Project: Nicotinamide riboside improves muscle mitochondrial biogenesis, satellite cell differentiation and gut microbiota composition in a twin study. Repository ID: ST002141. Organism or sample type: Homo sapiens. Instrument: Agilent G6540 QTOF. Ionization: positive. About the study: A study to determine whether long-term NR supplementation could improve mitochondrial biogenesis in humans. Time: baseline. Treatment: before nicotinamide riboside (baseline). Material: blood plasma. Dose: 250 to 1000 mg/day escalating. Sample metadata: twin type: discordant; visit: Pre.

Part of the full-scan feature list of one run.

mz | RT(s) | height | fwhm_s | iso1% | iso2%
1569.084 | 82 | 2.0e3 | 2 | 60 | 78
1589.049 | 82 | 1.5e3 | 3 | 61 | 92
187.097 | 82 | 6.2e2 | 4 | - | -
659.508 | 82 | 4.1e2 | 4 | - | -
1567.066 | 83 | 1.7e3 | 3 | 78 | -
1587.037 | 83 | 1.2e3 | 3 | 58 | -
302.197 | 83 | 8.4e2 | 3 | - | -
556.339 | 83 | 8.0e2 | 5 | - | -
672.290 | 83 | 7.3e2 | 4 | - | -
1098.629 | 83 | 4.2e2 | 2 | - | -
504.345 | 84 | 2.2e3 | 4 | 31 | -
1085.657 | 84 | 2.2e3 | 4 | 52 | -
560.311 | 84 | 2.1e3 | 4 | 38 | -
396.163 | 84 | 2.0e3 | 2 | - | -
1083.645 | 84 | 1.9e3 | 2 | 78 | -
217.015 | 84 | 1.2e3 | 7 | - | -
1565.049 | 84 | 1.0e3 | 4 | 95 | -
534.357 | 84 | 8.2e2 | 4 | 47 | -
580.282 | 84 | 4.9e2 | 2 | - | -
300.202 | 84 | 4.3e2 | 12 | - | -
682.329 | 84 | 1.6e3 | 3 | - | -
1051.670 | 84 | 1.5e3 | 4 | - | -
1053.686 | 84 | 1.2e3 | 2 | - | -
564.307 | 84 | 1.1e3 | 2 | - | -
219.013 | 84 | 7.2e2 | 5 | - | -
621.271 | 84 | 6.9e2 | 3 | - | -
1585.015 | 84 | 6.8e2 | 5 | 90 | -
1055.702 | 84 | 5.8e2 | 4 | - | -
1563.036 | 85 | 9.9e2 | 3 | - | -
540.307 | 85 | 8.5e2 | 4 | - | -
532.339 | 85 | 8.4e2 | 4 | - | -
230.057 | 85 | 8.2e2 | 2 | - | -
271.167 | 85 | 8.0e2 | 4 | - | -
266.223 | 85 | 7.5e2 | 15 | - | -
381.341 | 85 | 7.2e2 | 15 | - | -
1107.624 | 85 | 5.2e2 | 2 | - | -
257.220 | 85 | 3.9e2 | 5 | - | -
258.170 | 86 | 2.0e3 | 4 | - | -
1559.002 | 86 | 1.3e3 | 2 | - | -
1105.606 | 86 | 1.0e3 | 3 | - | -
1561.020 | 86 | 9.1e2 | 4 | - | -
578.394 | 86 | 7.0e2 | 2 | - | -
963.643 | 86 | 2.3e3 | 3 | 62 | -
1080.604 | 86 | 1.3e3 | 4 | 76 | 28
300.159 | 86 | 8.5e2 | 4 | - | -
1043.136 | 86 | 6.1e2 | 3 | - | -
1068.583 | 86 | 6.0e2 | 4 | 64 | -
1053.618 | 86 | 5.6e2 | 3 | - | -
1532.992 | 87 | 1.2e3 | 3 | 73 | -
1030.131 | 87 | 1.1e3 | 5 | 87 | -
782.966 | 87 | 6.8e2 | 2 | - | -
599.439 | 87 | 6.3e2 | 4 | - | -
1516.036 | 87 | 5.9e2 | 3 | - | -
1277.904 | 87 | 5.6e2 | 7 | 90 | -
237.232 | 87 | 5.3e2 | 6 | - | -
296.150 | 87 | 4.7e2 | 3 | - | -
1277.797 | 87 | 4.2e2 | 3 | 118 | -
1025.655 | 87 | 4.2e2 | 5 | - | -
497.210 | 87 | 1.9e3 | 4 | - | -
320.177 | 87 | 7.8e2 | 6 | - | -
1539.912 | 87 | 5.7e2 | 2 | - | -
1018.131 | 88 | 2.5e3 | 2 | 92 | 29
554.393 | 88 | 2.5e3 | 4 | 36 | -
1031.635 | 88 | 8.4e2 | 4 | - | -
523.298 | 88 | 7.7e2 | 3 | - | -
1253.901 | 88 | 7.6e2 | 6 | 75 | 56
1266.799 | 88 | 7.5e2 | 2 | - | -
1265.794 | 88 | 5.1e2 | 2 | - | -
582.426 | 88 | 4.6e2 | 3 | - | -
251.184 | 88 | 3.8e2 | 11 | - | -
1508.987 | 89 | 1.7e3 | 4 | 99 | -
104.107 | 89 | 1.5e3 | 5 | - | -
1044.585 | 89 | 1.4e3 | 6 | 62 | 26
770.968 | 89 | 1.3e3 | 3 | 54 | -
1029.630 | 89 | 1.2e3 | 4 | - | -
506.327 | 89 | 9.1e2 | 4 | - | -
770.465 | 89 | 8.0e2 | 4 | - | -
595.257 | 89 | 1.7e3 | 6 | 30 | -
1484.989 | 89 | 1.3e3 | 4 | 64 | -
1035.640 | 89 | 7.6e2 | 6 | 61 | -
476.308 | 89 | 7.0e2 | 4 | - | -
1081.569 | 89 | 6.8e2 | 2 | - | -
1301.899 | 89 | 5.8e2 | 7 | - | -
186.124 | 89 | 5.7e2 | 4 | - | -
169.132 | 89 | 4.1e2 | 9 | - | -
585.472 | 89 | 4.1e2 | 5 | - | -
1011.638 | 90 | 1.8e3 | 4 | 40 | -
208.133 | 90 | 1.8e3 | 4 | - | -
334.164 | 90 | 8.2e2 | 5 | - | -
234.222 | 90 | 7.8e2 | 3 | - | -
385.274 | 90 | 5.5e2 | 6 | - | -
379.194 | 90 | 5.4e2 | 4 | - | -
459.249 | 90 | 5.1e2 | 5 | - | -
975.645 | 90 | 2.1e3 | 2 | - | -
504.307 | 90 | 1.4e3 | 4 | 37 | -
1001.660 | 90 | 1.1e3 | 3 | 51 | -
480.341 | 90 | 1.0e3 | 9 | 39 | -
532.280 | 90 | 9.7e2 | 4 | - | -
999.641 | 90 | 7.0e2 | 3 | 76 | -
210.160 | 90 | 4.9e2 | 25 | - | -
325.200 | 90 | 4.6e2 | 12 | - | -
283.176 | 90 | 4.6e2 | 10 | - | -
319.285 | 90 | 4.0e2 | 15 | - | -
337.145 | 90 | 4.0e2 | 4 | - | -
132.102 | 91 | 1.8e3 | 8 | - | -
640.316 | 91 | 1.4e3 | 4 | 50 | -
574.316 | 91 | 8.7e2 | 4 | - | -
629.174 | 91 | 7.1e2 | 2 | - | -
143.154 | 91 | 6.9e2 | 6 | - | -
1126.514 | 91 | 5.7e2 | 2 | - | -
223.217 | 91 | 4.3e2 | 10 | - | -
127.086 | 91 | 3.9e2 | 6 | - | -
319.169 | 92 | 2.0e3 | 3 | - | -
480.310 | 92 | 2.0e3 | 4 | 28 | -
330.229 | 92 | 1.1e3 | 4 | - | -
540.451 | 92 | 1.1e3 | 6 | - | -
332.150 | 92 | 8.8e2 | 4 | - | -
181.084 | 92 | 1.7e3 | 3 | - | -
273.085 | 92 | 1.5e3 | 2 | - | -
504.339 | 92 | 6.7e2 | 3 | - | -
565.569 | 92 | 5.7e2 | 8 | 49 | -
679.511 | 92 | 5.7e2 | 11 | 49 | -
229.199 | 92 | 5.4e2 | 13 | - | -
713.099 | 92 | 5.1e2 | 5 | - | -
815.006 | 92 | 5.1e2 | 2 | - | -
399.162 | 92 | 4.8e2 | 4 | - | -
72.081 | 93 | 1.5e3 | 4 | - | -
664.456 | 93 | 1.4e3 | 19 | - | -
584.473 | 93 | 1.2e3 | 87 | - | -
159.028 | 93 | 1.0e3 | 2 | - | -
175.002 | 93 | 8.3e2 | 3 | - | -
170.092 | 93 | 5.1e2 | 4 | - | -
286.203 | 93 | 4.7e2 | 4 | - | -
282.278 | 93 | 4.5e2 | 7 | - | -
813.009 | 93 | 4.3e2 | 3 | - | -
532.438 | 93 | 4.1e2 | 7 | - | -
143.117 | 93 | 1.1e3 | 5 | - | -
202.054 | 93 | 1.0e3 | 4 | - | -
985.623 | 93 | 8.5e2 | 3 | - | -
351.329 | 93 | 7.5e2 | 10 | - | -
391.285 | 93 | 6.9e2 | 6 | - | -
333.299 | 93 | 5.7e2 | 7 | - | -
213.145 | 93 | 5.2e2 | 4 | - | -
158.104 | 93 | 5.2e2 | 4 | - | -
408.330 | 93 | 4.9e2 | 9 | - | -
440.384 | 93 | 4.2e2 | 7 | - | -
548.364 | 93 | 3.9e2 | 4 | - | -
144.081 | 94 | 2.2e3 | 2 | - | -
118.065 | 94 | 1.6e3 | 4 | - | -
276.195 | 94 | 1.1e3 | 10 | - | -
142.066 | 94 | 9.4e2 | 2 | - | -
305.197 | 94 | 8.4e2 | 3 | - | -
109.076 | 94 | 7.3e2 | 4 | - | -
742.477 | 94 | 6.1e2 | 4 | - | -
385.350 | 94 | 5.1e2 | 20 | - | -
250.151 | 94 | 4.5e2 | 4 | - | -
227.174 | 95 | 1.5e3 | 9 | - | -
506.263 | 95 | 1.4e3 | 4 | - | -
170.061 | 95 | 9.5e2 | 2 | - | -
316.321 | 95 | 6.4e2 | 42 | - | -
702.543 | 95 | 5.7e2 | 15 | - | -
961.626 | 95 | 4.2e2 | 3 | - | -
537.535 | 95 | 1.4e3 | 7 | 33 | -
598.386 | 95 | 1.1e3 | 4 | - | -
565.564 | 95 | 6.8e2 | 12 | - | -
464.279 | 95 | 4.9e2 | 5 | - | -
631.177 | 95 | 4.8e2 | 7 | - | -
283.130 | 96 | 5.8e2 | 3 | - | -
193.145 | 96 | 5.8e2 | 4 | - | -
148.112 | 96 | 5.6e2 | 8 | - | -
309.298 | 96 | 5.0e2 | 8 | - | -
153.101 | 96 | 4.5e2 | 8 | - | -
601.148 | 96 | 4.4e2 | 4 | - | -
104.107 | 97 | 3.9e2 | 4 | - | -
595.257 | 97 | 3.8e2 | 10 | - | -
585.225 | 97 | 5.2e2 | 8 | - | -
322.213 | 97 | 5.2e2 | 4 | - | -
466.293 | 98 | 1.2e3 | 4 | 37 | -
279.132 | 98 | 7.5e2 | 4 | - | -
365.345 | 98 | 5.1e2 | 17 | - | -
280.238 | 98 | 3.9e2 | 12 | - | -
59.073 | 98 | 1.2e3 | 4 | - | -
540.366 | 98 | 8.0e2 | 6 | - | -
110.060 | 98 | 7.8e2 | 5 | - | -
112.050 | 99 | 1.8e3 | 4 | - | -
292.154 | 99 | 1.2e3 | 4 | - | -
384.347 | 99 | 1.2e3 | 12 | - | -
337.141 | 99 | 7.4e2 | 7 | - | -
185.127 | 99 | 5.3e2 | 2 | - | -
290.286 | 99 | 4.3e2 | 5 | - | -
527.435 | 100 | 1.3e3 | 29 | - | -
58.065 | 100 | 6.2e2 | 3 | - | -
454.326 | 100 | 3.8e2 | 3 | - | -
239.149 | 100 | 8.1e2 | 20 | - | -
585.230 | 100 | 8.0e2 | 7 | - | -
237.233 | 100 | 5.8e2 | 4 | - | -
243.208 | 100 | 5.5e2 | 4 | - | -
150.127 | 100 | 4.1e2 | 14 | - | -
147.983 | 100 | 4.0e2 | 18 | - | -
466.329 | 101 | 1.8e3 | 4 | - | -
199.130 | 101 | 8.3e2 | 12 | - | -
358.092 | 101 | 5.5e2 | 17 | - | -
62.929 | 101 | 4.2e2 | 8 | - | -
334.165 | 101 | 1.4e3 | 7 | - | -
90.935 | 101 | 6.3e2 | 7 | - | -
659.511 | 101 | 4.7e2 | 30 | - | -
426.362 | 101 | 4.1e2 | 5 | - | -
392.254 | 102 | 9.8e2 | 5 | - | -
299.160 | 102 | 6.7e2 | 10 | - | -
111.091 | 102 | 5.5e2 | 10 | - | -
227.171 | 103 | 1.3e3 | 21 | - | -
464.312 | 103 | 1.1e3 | 4 | - | -
777.690 | 103 | 6.1e2 | 5 | - | -
593.330 | 103 | 4.9e2 | 5 | - | -
346.129 | 103 | 4.3e2 | 8 | - | -
302.141 | 103 | 4.0e2 | 7 | - | -
245.152 | 103 | 1.2e3 | 4 | - | -
114.090 | 103 | 7.1e2 | 22 | - | -
173.081 | 103 | 5.4e2 | 6 | - | -
440.277 | 104 | 1.9e3 | 4 | 22 | -
302.196 | 104 | 1.3e3 | 6 | 33 | -
312.155 | 104 | 7.8e2 | 3 | - | -
154.072 | 104 | 5.9e2 | 4 | - | -
702.536 | 104 | 5.7e2 | 28 | - | -
665.458 | 104 | 5.1e2 | 7 | - | -
300.201 | 104 | 5.0e2 | 12 | - | -
239.081 | 104 | 3.9e2 | 4 | - | -
548.274 | 104 | 2.1e3 | 3 | 31 | -
243.184 | 104 | 1.2e3 | 3 | - | -
318.134 | 104 | 9.9e2 | 4 | - | -
111.055 | 104 | 6.3e2 | 18 | - | -
267.131 | 104 | 5.8e2 | 3 | - | -
385.275 | 104 | 3.8e2 | 4 | - | -
131.117 | 105 | 1.2e3 | 7 | - | -
524.273 | 105 | 9.7e2 | 4 | - | -
707.489 | 105 | 5.9e2 | 13 | - | -
550.293 | 105 | 5.4e2 | 4 | - | -
382.378 | 105 | 4.4e2 | 7 | - | -
428.383 | 106 | 6.2e2 | 8 | - | -
277.198 | 106 | 4.2e2 | 7 | - | -
429.340 | 106 | 3.9e2 | 5 | - | -
189.073 | 106 | 2.0e3 | 4 | - | -
378.326 | 106 | 7.7e2 | 12 | - | -
181.133 | 106 | 5.8e2 | 35 | - | -
213.139 | 106 | 4.6e2 | 4 | - | -
540.447 | 107 | 1.8e3 | 154 | - | -
336.314 | 107 | 9.0e2 | 15 | - | -
359.124 | 107 | 6.8e2 | 11 | - | -
396.357 | 107 | 6.5e2 | 6 | - | -
440.381 | 107 | 5.8e2 | 10 | - | -
139.050 | 107 | 5.0e2 | 6 | - | -
133.076 | 107 | 4.7e2 | 10 | - | -
318.171 | 107 | 4.1e2 | 6 | - | -
226.181 | 108 | 8.8e2 | 7 | - | -
193.142 | 108 | 6.1e2 | 10 | - | -
708.498 | 108 | 5.9e2 | 6 | - | -
229.199 | 108 | 5.6e2 | 6 | - | -
245.193 | 108 | 4.5e2 | 7 | - | -
510.318 | 108 | 4.3e2 | 3 | - | -
383.395 | 108 | 3.9e2 | 3 | - | -
438.297 | 108 | 1.8e3 | 4 | 31 | -
504.306 | 108 | 1.5e3 | 4 | - | -
122.081 | 108 | 1.0e3 | 4 | - | -
126.066 | 108 | 7.1e2 | 4 | - | -
199.127 | 108 | 6.9e2 | 6 | - | -
534.313 | 108 | 5.7e2 | 6 | - | -
319.281 | 108 | 5.2e2 | 7 | - | -
480.308 | 109 | 2.3e3 | 4 | 23 | -
281.115 | 109 | 1.8e3 | 4 | 29 | -
303.093 | 109 | 1.3e3 | 4 | - | -
377.326 | 109 | 1.2e3 | 26 | - | -
195.186 | 109 | 5.1e2 | 18 | - | -
364.142 | 109 | 5.0e2 | 17 | - | -
460.280 | 109 | 4.4e2 | 5 | - | -
264.127 | 109 | 1.9e3 | 3 | - | -
439.382 | 109 | 1.5e3 | 98 | - | -
340.174 | 109 | 8.2e2 | 5 | - | -
198.159 | 109 | 4.7e2 | 4 | - | -
125.107 | 110 | 1.9e3 | 23 | - | -
226.083 | 110 | 1.1e3 | 4 | - | -
282.278 | 110 | 8.5e2 | 5 | - | -
213.196 | 110 | 5.3e2 | 28 | - | -
116.107 | 110 | 3.8e2 | 10 | - | -
119.089 | 111 | 6.5e2 | 7 | - | -
498.399 | 111 | 4.9e2 | 11 | - | -
513.421 | 111 | 8.3e2 | 16 | - | -
557.447 | 111 | 6.7e2 | 28 | - | -
381.341 | 111 | 5.8e2 | 38 | - | -
822.579 | 112 | 1.2e3 | 5 | 43 | -
496.268 | 112 | 8.5e2 | 5 | - | -
180.088 | 112 | 6.2e2 | 4 | - | -
585.475 | 112 | 6.0e2 | 12 | - | -
237.234 | 112 | 5.6e2 | 5 | - | -
484.403 | 112 | 4.5e2 | 7 | - | -
223.217 | 112 | 3.8e2 | 12 | - | -
334.165 | 112 | 1.4e3 | 6 | - | -
124.112 | 112 | 1.2e3 | 5 | - | -
97.101 | 112 | 1.1e3 | 5 | - | -
83.085 | 112 | 7.3e2 | 5 | - | -
523.266 | 112 | 7.0e2 | 6 | - | -
471.279 | 112 | 5.6e2 | 4 | - | -
363.307 | 112 | 4.9e2 | 4 | - | -
612.322 | 112 | 4.8e2 | 4 | - | -
325.199 | 112 | 4.8e2 | 9 | - | -
155.117 | 112 | 3.9e2 | 8 | - | -
402.259 | 113 | 2.4e3 | 4 | - | -
337.272 | 113 | 5.9e2 | 3 | - | -
543.471 | 113 | 5.0e2 | 6 | - | -
557.442 | 113 | 4.9e2 | 13 | - | -
171.150 | 113 | 4.3e2 | 20 | - | -
157.134 | 114 | 8.0e2 | 5 | - | -
501.279 | 114 | 7.2e2 | 7 | - | -
541.366 | 114 | 8.4e2 | 6 | - | -
336.317 | 114 | 8.3e2 | 11 | - | -
363.312 | 114 | 7.0e2 | 8 | - | -
325.204 | 114 | 4.0e2 | 7 | - | -
143.154 | 115 | 1.3e3 | 7 | - | -
139.050 | 115 | 6.0e2 | 7 | - | -
476.276 | 115 | 1.5e3 | 3 | 30 | -
181.073 | 115 | 9.1e2 | 4 | - | -
316.321 | 115 | 6.7e2 | 10 | - | -
672.523 | 115 | 5.3e2 | 20 | - | -
309.298 | 115 | 5.1e2 | 25 | - | -
807.571 | 115 | 5.0e2 | 7 | - | -
319.284 | 115 | 4.7e2 | 13 | - | -
141.102 | 115 | 4.5e2 | 10 | - | -
422.345 | 115 | 4.2e2 | 13 | - | -
515.412 | 115 | 3.9e2 | 14 | - | -
626.302 | 116 | 2.1e3 | 4 | 28 | -
257.222 | 116 | 4.9e2 | 14 | - | -
313.275 | 116 | 4.4e2 | 4 | - | -
242.119 | 116 | 4.1e2 | 4 | - | -
172.099 | 117 | 5.8e2 | 4 | - | -
498.342 | 117 | 5.2e2 | 6 | - | -
364.141 | 117 | 5.0e2 | 18 | - | -
237.233 | 117 | 4.1e2 | 6 | - | -
306.280 | 117 | 4.0e2 | 9 | - | -
313.154 | 117 | 1.1e3 | 5 | - | -
428.335 | 117 | 9.2e2 | 12 | - | -
112.040 | 117 | 6.9e2 | 4 | - | -
162.129 | 117 | 6.4e2 | 14 | - | -
262.253 | 117 | 5.7e2 | 12 | - | -
290.284 | 117 | 5.0e2 | 8 | - | -
272.227 | 117 | 4.5e2 | 7 | - | -
410.345 | 117 | 3.8e2 | 9 | - | -
313.157 | 118 | 1.1e3 | 6 | - | -
192.105 | 118 | 9.3e2 | 6 | - | -
90.935 | 118 | 6.9e2 | 6 | - | -
234.222 | 118 | 6.1e2 | 31 | - | -
142.097 | 118 | 5.8e2 | 9 | - | -
710.208 | 118 | 5.2e2 | 7 | - | -
181.170 | 118 | 5.2e2 | 12 | - | -
551.210 | 118 | 4.0e2 | 4 | - | -
570.256 | 119 | 1.2e3 | 4 | 25 | -
538.350 | 119 | 7.9e2 | 7 | - | -
615.486 | 119 | 7.7e2 | 31 | - | -
490.285 | 119 | 6.8e2 | 6 | - | -
206.118 | 119 | 5.8e2 | 4 | - | -
385.271 | 119 | 5.3e2 | 4 | - | -
508.282 | 119 | 4.9e2 | 3 | - | -
546.353 | 119 | 4.2e2 | 10 | - | -
570.457 | 119 | 2.4e3 | 155 | - | -
564.247 | 119 | 1.8e3 | 4 | 32 | -
1073.560 | 119 | 1.1e3 | 4 | 71 | 51
311.314 | 119 | 1.0e3 | 59 | - | -
235.121 | 119 | 1.0e3 | 4 | - | -
337.143 | 119 | 8.6e2 | 10 | - | -
256.117 | 119 | 7.8e2 | 4 | - | -
542.323 | 119 | 5.2e2 | 10 | - | -
544.333 | 119 | 4.7e2 | 8 | - | -
528.429 | 119 | 4.5e2 | 12 | - | -
548.336 | 120 | 1.3e3 | 5 | 35 | -
1049.561 | 120 | 7.4e2 | 4 | - | -
312.160 | 120 | 7.1e2 | 25 | - | -
615.181 | 120 | 6.6e2 | 4 | 47 | -
625.207 | 120 | 6.1e2 | 4 | - | -
1027.579 | 120 | 1.5e3 | 4 | 64 | 58
591.176 | 120 | 6.0e2 | 6 | - | -
251.154 | 120 | 5.6e2 | 9 | - | -
255.206 | 120 | 4.9e2 | 7 | - | -
150.126 | 120 | 4.0e2 | 4 | - | -
352.167 | 121 | 2.3e3 | 5 | 33 | -
483.408 | 121 | 1.6e3 | 104 | - | -
105.954 | 121 | 1.5e3 | 32 | - | -
540.247 | 121 | 1.0e3 | 4 | - | -
1003.579 | 121 | 9.8e2 | 3 | 57 | -
571.456 | 121 | 9.6e2 | 7 | - | -
174.125 | 121 | 9.3e2 | 8 | - | -
546.258 | 121 | 6.0e2 | 7 | - | -
601.263 | 121 | 5.5e2 | 7 | - | -
193.142 | 121 | 5.4e2 | 12 | - | -
334.305 | 121 | 3.8e2 | 26 | - | -
352.164 | 122 | 1.7e3 | 4 | - | -
565.566 | 122 | 6.6e2 | 10 | - | -
287.170 | 122 | 6.2e2 | 6 | - | -
195.184 | 122 | 5.9e2 | 10 | - | -
272.233 | 122 | 5.5e2 | 9 | - | -
1025.560 | 122 | 4.8e2 | 5 | - | -
180.100 | 122 | 4.4e2 | 10 | - | -
372.273 | 122 | 4.1e2 | 18 | - | -
